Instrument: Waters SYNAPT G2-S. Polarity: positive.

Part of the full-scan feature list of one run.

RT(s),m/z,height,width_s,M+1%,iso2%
149,255.065,2.1e4,3,-,-
149,344.206,1.5e4,4,-,-
149,182.129,1.2e4,4,-,-
150,316.212,3.6e4,4,17,-
152,273.076,1.1e5,3,14,-
152,449.107,5.1e4,3,22,-
152,230.139,4.1e4,4,13,-
152,252.121,3.3e4,4,13,-
152,234.149,1.7e4,4,13,15
152,212.128,1.1e4,4,11,-
152,373.146,9.4e3,5,-,-
156,316.212,5.2e4,4,17,2
158,202.122,2.2e4,4,-,-
159,206.081,1.1e4,6,-,-
160,266.136,9.1e3,4,-,-
161,271.060,5.6e4,5,15,-
161,305.111,2.0e4,3,-,-
161,264.121,1.6e4,5,12,-
161,197.128,1.0e4,5,12,-
161,226.144,9.8e3,5,-,-
161,242.139,9.7e3,5,22,-
165,239.139,6.2e4,4,13,-
165,289.116,5.8e4,4,12,2
165,134.097,3.3e4,4,8,-
165,267.136,2.3e4,8,-,-
165,162.091,1.6e4,4,-,-
166,220.064,8.4e4,4,9,4
166,145.991,2.2e4,4,-,-
166,230.079,2.1e4,4,-,-
166,105.070,1.6e4,4,-,-
166,252.159,1.5e4,4,22,-
166,133.065,1.2e4,4,-,-
166,208.097,1.1e4,3,-,-
169,346.222,1.0e4,4,21,-
170,175.148,2.3e4,4,-,-
171,255.065,7.0e4,12,15,2
171,335.022,1.2e4,15,16,6
173,309.144,4.4e4,4,-,-
173,491.118,1.1e4,4,-,-
174,275.092,9.6e3,3,17,-
175,177.164,4.8e4,5,13,-
175,411.198,3.2e4,5,18,-
175,271.060,1.7e4,4,15,-
176,170.060,9.1e3,4,-,-
177,273.076,3.5e4,5,14,-
178,146.060,1.8e4,5,-,-
178,118.065,1.7e4,5,-,-
181,186.113,2.1e4,4,11,-
181,266.138,8.7e3,6,21,-
182,447.092,1.3e4,5,21,-
182,200.128,1.1e4,4,12,-
182,240.121,1.1e4,4,-,-
185,436.160,7.0e4,4,21,4
185,243.102,4.9e4,4,17,-
185,441.115,3.3e4,4,21,-
185,416.264,1.7e4,5,23,-
185,383.113,1.5e4,4,-,-
185,206.081,1.4e4,5,-,-
186,131.049,2.7e5,4,8,-
186,103.054,1.3e5,4,7,-
186,228.063,4.0e4,4,11,-
186,435.113,3.8e4,4,22,-
186,654.175,2.4e4,4,32,-
186,449.103,1.7e4,5,28,5
186,118.065,1.5e4,4,10,-
188,273.076,1.0e4,4,14,-
189,297.144,9.0e4,4,15,2
189,319.127,4.4e4,4,-,-
189,255.134,1.3e4,4,-,-
189,192.102,1.1e4,4,-,-
191,243.102,1.1e5,4,13,-
191,383.112,8.3e4,4,18,3
191,436.160,7.5e4,4,21,4
191,441.115,3.4e4,5,22,3
191,419.133,2.4e4,5,24,4
191,308.104,2.3e4,5,-,-
191,123.044,2.0e4,5,-,-
191,457.087,1.2e4,5,18,-
191,309.111,1.2e4,5,17,-
191,107.049,1.1e4,5,-,-
191,267.102,1.0e4,5,17,-
191,133.065,9.1e3,5,10,-
191,365.102,9.1e3,4,25,-
194,278.136,2.8e4,5,12,-
194,372.238,1.6e4,4,-,-
194,238.144,1.3e4,5,-,-
194,156.066,1.0e4,5,-,-
198,507.113,1.3e4,5,28,-
200,459.128,1.1e4,4,23,-
200,255.065,1.0e4,4,17,-
202,239.139,3.5e4,4,11,-
202,134.097,1.5e4,4,11,-
202,261.121,1.3e4,4,-,-
202,197.128,9.1e3,4,-,-
210,216.138,5.2e4,4,14,-
210,150.092,2.8e4,5,-,-
210,201.115,1.1e4,4,-,-
210,218.079,1.1e4,5,-,-
213,245.096,8.6e4,5,10,-
215,519.112,6.5e4,4,23,4
215,409.183,1.6e4,4,20,-
215,175.148,1.6e4,4,15,-
215,271.060,1.5e4,4,14,-
224,303.131,3.8e4,4,14,2
224,281.149,1.3e4,4,-,-
225,270.170,1.6e5,5,13,1
225,252.159,1.1e5,5,-,-
225,292.152,7.1e4,5,14,-
225,177.128,2.8e4,5,11,-
225,135.117,1.1e4,5,-,-
225,149.133,9.2e3,5,-,-
225,153.127,8.8e3,5,-,-
226,299.055,1.2e4,5,-,-
229,234.149,2.8e4,5,13,-
229,507.113,1.0e4,5,26,-
232,203.110,9.1e3,4,-,-
244,397.183,4.2e4,5,19,-
244,195.138,2.7e4,5,11,-
266,299.055,2.3e4,4,16,-
270,255.065,8.2e4,5,14,-
282,445.112,2.5e4,5,24,5
282,269.081,1.1e4,5,22,-
295,374.253,9.6e3,5,20,-
317,285.076,1.1e4,4,-,-
321,251.162,7.7e4,6,-,-
327,259.096,5.2e4,4,-,-
327,489.102,4.8e4,3,-,-
332,705.381,1.1e5,6,41,11
333,374.253,3.3e4,5,-,-
339,344.152,1.0e4,6,-,-
347,398.253,3.1e4,4,-,-
349,982.647,1.5e4,6,-,-
350,1168.329,2.6e4,4,-,-
350,394.149,1.8e4,4,-,-
350,933.469,1.7e4,7,-,-
350,984.166,1.4e4,11,-,-
350,982.802,1.3e4,7,-,-
350,1111.200,1.1e4,9,-,-
351,1097.841,9.6e4,6,-,-
351,1166.393,9.5e4,4,-,-
351,1166.330,7.6e4,3,-,-
351,1036.851,7.4e4,4,-,-
351,1036.739,7.2e4,4,-,-
351,1097.549,6.3e4,6,-,-
351,982.279,4.9e4,4,-,-
351,1166.580,3.5e4,5,-,-
351,1165.957,3.1e4,4,-,-
351,1037.130,2.5e4,5,-,-
351,1166.644,2.4e4,5,-,-
351,1098.136,2.4e4,6,-,-
351,982.702,9.0e3,10,-,-
352,936.214,3.7e4,9,-,-
352,1039.183,1.9e4,8,282,-
352,1080.894,1.6e4,4,-,-
352,1080.950,1.3e4,6,-,-
352,1039.069,1.3e4,8,-,-
352,1148.323,1.3e4,4,-,-
352,1038.961,1.2e4,9,-,-
352,1081.009,1.2e4,6,-,-
352,1020.956,1.2e4,6,-,-
352,1021.008,1.2e4,6,-,-
352,1148.447,1.2e4,6,-,-
352,981.965,1.1e4,8,-,-
352,1081.068,1.1e4,6,-,-
352,1081.128,1.1e4,6,-,-
352,1148.574,1.0e4,8,-,-
352,1148.510,9.9e3,7,-,-
353,1101.371,1.2e5,7,-,-
353,1101.430,1.2e5,8,5,-
353,1101.489,1.2e5,8,-,-
353,1040.240,1.2e5,7,-,-
353,1040.295,1.1e5,8,-,-
353,1101.548,1.1e5,8,-,-
353,1170.207,1.1e5,8,-,-
353,1101.312,1.0e5,7,-,-
353,1170.269,1.0e5,8,-,-
353,1040.184,1.0e5,7,-,-
353,1170.145,9.8e4,7,-,-
353,1170.081,9.5e4,7,8,-
353,1101.607,9.4e4,9,-,-
353,1170.332,9.4e4,8,-,-
353,1101.253,9.0e4,7,8,-
353,1040.128,8.7e4,10,104,-
353,985.595,8.1e4,8,-,-
353,985.648,8.0e4,8,-,-
353,985.542,8.0e4,7,-,-
353,985.490,7.2e4,10,-,-
353,1040.518,7.1e4,8,-,-
353,985.701,6.9e4,8,-,-
353,1101.195,6.7e4,7,15,-
353,985.436,6.3e4,7,-,-
353,985.753,5.5e4,8,-,-
353,985.806,5.3e4,8,-,-
353,1101.135,4.7e4,7,-,-
353,985.384,4.6e4,7,-,-
353,936.315,4.4e4,7,-,-
353,936.265,4.1e4,7,-,-
353,936.415,4.0e4,7,-,-
353,936.365,3.9e4,8,-,-
353,936.466,3.8e4,8,-,-
353,1039.294,3.8e4,8,117,-
353,1101.077,3.3e4,7,-,-
353,985.332,3.2e4,7,-,-
353,1100.310,3.2e4,7,-,-
353,1169.831,3.0e4,8,-,-
353,936.515,2.9e4,8,-,-
353,984.645,2.8e4,8,-,-
353,936.565,2.7e4,8,-,-
353,985.280,2.1e4,8,-,-
353,1100.251,2.1e4,8,-,-
353,984.594,1.9e4,8,-,-
353,1100.194,1.9e4,6,-,-
353,935.565,1.8e4,8,66,-
353,891.873,1.7e4,12,-,-
353,935.514,1.5e4,8,56,-
353,985.226,1.5e4,8,46,-
353,891.921,1.4e4,7,-,-
353,935.463,1.3e4,8,-,-
353,1168.831,1.3e4,7,-,-
353,935.366,1.2e4,7,72,-
353,984.486,1.2e4,8,-,-
353,1099.667,1.2e4,8,-,-
353,1100.135,1.1e4,9,-,-
353,891.966,1.1e4,7,-,-
353,984.433,1.1e4,7,-,-
353,891.678,1.1e4,10,131,-
353,1168.767,9.3e3,8,-,-
354,1101.665,8.2e4,9,-,-
354,1101.724,7.4e4,8,-,-
354,1040.573,6.3e4,8,-,-
354,1100.605,6.2e4,8,-,-
354,1100.664,6.2e4,8,-,-
354,1169.330,5.9e4,8,-,-
354,1100.546,5.8e4,8,-,-
354,1100.487,5.8e4,8,-,-
354,1169.205,5.6e4,8,-,-
354,1039.460,5.5e4,8,-,-
354,1169.267,5.4e4,8,-,-
354,1169.393,5.2e4,8,74,-
354,1100.723,5.1e4,8,-,-
354,1039.405,4.6e4,8,-,-
354,1100.428,4.6e4,8,-,-
354,1169.142,4.3e4,8,-,-
354,1039.348,4.2e4,8,95,-
354,1169.080,3.6e4,8,-,-
354,1100.840,3.5e4,9,-,-
354,984.805,3.4e4,8,-,-
354,984.909,3.3e4,8,-,-
354,984.857,3.2e4,8,-,-
354,984.751,3.1e4,8,-,-
354,1100.899,3.0e4,8,-,-
354,1039.738,3.0e4,10,211,-
354,1169.643,2.9e4,8,-,-
354,984.699,2.7e4,8,-,-
354,1039.239,2.7e4,9,188,-
354,985.015,2.6e4,8,94,-
354,1100.958,2.5e4,8,-,-
354,1169.770,2.4e4,9,111,-
354,1101.017,2.4e4,8,-,-
354,985.067,2.2e4,8,75,-
354,1168.955,2.1e4,9,183,-
354,985.174,2.1e4,10,46,-
354,1169.705,2.0e4,9,-,-
354,985.121,1.7e4,7,79,-
354,935.714,1.7e4,8,-,-
354,984.541,1.6e4,8,-,-
354,935.765,1.3e4,8,86,-
354,935.413,1.0e4,7,-,-
355,1101.784,6.3e4,9,-,-
355,1040.629,5.1e4,9,-,-
355,1101.842,4.7e4,9,-,-
355,1170.644,4.5e4,9,-,-
355,1100.782,4.3e4,9,-,-
355,1101.901,4.1e4,8,-,-
355,985.858,4.0e4,8,-,-
355,1169.518,3.9e4,8,199,-
355,1100.369,3.6e4,9,-,-
355,985.964,3.0e4,9,-,-
355,984.962,2.8e4,8,-,-
355,935.614,2.0e4,8,91,-
355,935.663,1.7e4,8,141,-
355,1040.907,1.6e4,9,-,-
355,1152.320,1.0e4,6,-,-
355,1084.479,1.0e4,7,-,-
355,1024.341,8.9e3,6,-,-
357,1170.582,5.6e4,9,-,-
357,1170.707,4.1e4,8,-,-
357,1040.741,3.8e4,8,-,-
357,985.911,3.5e4,9,-,-
357,1101.960,3.5e4,7,-,-
357,1039.792,3.2e4,8,87,-
357,1170.832,2.6e4,7,-,-
357,1040.850,2.3e4,8,-,-
357,1170.894,1.7e4,8,-,-
357,1102.076,1.7e4,8,-,-
357,936.714,1.7e4,11,-,-
357,1084.716,1.5e4,8,-,-
357,1023.618,1.5e4,6,65,-
357,1084.775,1.5e4,8,-,-
357,1083.832,1.4e4,6,-,-
357,935.812,1.4e4,8,68,-
357,1084.006,1.4e4,4,75,-
357,1152.574,1.3e4,15,-,-
357,1102.136,1.2e4,9,-,-
357,1040.963,1.2e4,9,-,-
357,1152.386,1.2e4,8,-,-
357,1084.596,1.2e4,10,-,-
357,1023.673,1.2e4,6,-,-
357,1083.888,1.1e4,7,99,-
357,1024.453,1.1e4,7,-,-
357,1023.507,1.0e4,12,79,-
357,1151.692,1.0e4,6,-,-
357,1083.950,9.5e3,10,100,-
357,892.060,9.3e3,7,-,-
357,1041.072,9.0e3,6,-,-
358,1151.631,1.4e4,9,63,-
358,1083.653,1.2e4,6,-,-
358,1151.446,9.8e3,7,97,-
360,891.777,3.4e4,3,-,-
360,892.154,1.8e4,4,-,-
362,1102.028,5.8e4,3,-,-
362,1097.779,4.2e4,6,-,-
362,1097.491,2.7e4,4,-,-
362,1102.305,2.2e4,5,-,-
362,1151.319,2.0e4,3,-,-
362,1102.558,1.9e4,9,-,-
362,1152.508,1.7e4,10,-,-
362,1151.567,1.6e4,19,-,-
363,1180.724,2.7e4,7,-,-
363,1175.696,1.4e4,10,101,-
364,1040.019,3.0e4,4,-,-
364,1151.371,2.0e4,7,-,-
364,1037.136,1.6e4,8,-,-
364,1182.326,1.3e4,8,-,-
364,1083.533,1.0e4,5,-,-
365,1040.571,5.0e4,4,-,-
365,1036.733,4.0e4,7,-,-
365,1169.577,3.9e4,11,-,-
365,1100.182,2.8e4,8,-,-
365,1050.411,2.8e4,8,-,-
365,1152.825,2.5e4,13,-,-
365,1180.285,2.1e4,5,-,-
365,1037.295,2.1e4,3,-,-
365,1023.724,1.9e4,6,-,-
366,1112.314,7.5e4,9,-,-
366,985.909,5.6e4,9,-,-
366,1166.146,3.3e4,7,-,-
366,1100.589,3.0e4,7,-,-
366,1108.079,2.7e4,9,-,-
366,1112.496,2.6e4,8,-,-
366,1112.035,2.5e4,8,200,-
366,1170.955,2.4e4,11,-,-
366,1098.314,2.1e4,11,-,-
366,1050.799,2.1e4,8,-,-
366,1186.651,1.4e4,4,-,-
367,1112.252,5.8e4,3,-,-
367,1112.143,4.3e4,8,-,-
367,1112.427,4.3e4,6,-,-
367,995.387,3.6e4,6,-,-
367,982.165,1.4e4,8,-,-
369,1181.842,6.5e4,7,-,-
369,1101.725,3.2e4,6,-,-
369,1109.080,2.3e4,8,-,-
369,1166.274,2.0e4,6,-,-
369,1166.444,1.8e4,5,-,-
369,1039.731,1.7e4,4,-,-
370,1182.150,3.2e4,4,-,-
370,1170.393,1.8e4,7,-,-
373,1101.659,2.7e4,8,-,-
373,1101.807,2.5e4,6,-,-
373,1101.422,1.8e4,4,-,-
373,1050.464,1.5e4,4,-,-
376,1100.537,1.7e4,5,-,-
376,1097.595,1.4e4,10,-,-
377,218.154,5.0e4,4,-,-
377,1097.488,1.5e4,4,-,-
377,1097.724,9.2e3,5,-,-
378,1036.905,3.0e4,6,-,-
379,1168.988,1.4e4,10,-,-
379,1100.893,1.1e4,7,-,-
379,1100.727,9.3e3,7,-,-
379,1166.464,8.8e3,6,-,-
380,1170.152,1.8e4,6,-,-
380,1101.311,1.7e4,8,-,-
380,1170.260,1.5e4,10,-,-
381,985.649,1.2e4,7,-,-
381,1170.644,1.0e4,6,-,-
382,1166.247,1.6e4,3,-,-
382,237.148,1.1e4,7,14,-
382,1169.950,9.0e3,8,210,-
387,1100.786,1.6e4,4,-,-
387,1101.604,1.2e4,6,-,-
387,1101.309,1.1e4,7,-,-
387,1101.716,1.0e4,6,-,-
389,1097.788,1.7e4,6,-,-
389,1101.615,1.2e4,11,-,-
389,1102.019,1.2e4,10,-,-
396,1050.525,1.6e4,6,-,-
405,151.112,4.7e4,6,-,-
406,1170.189,1.0e4,7,-,-
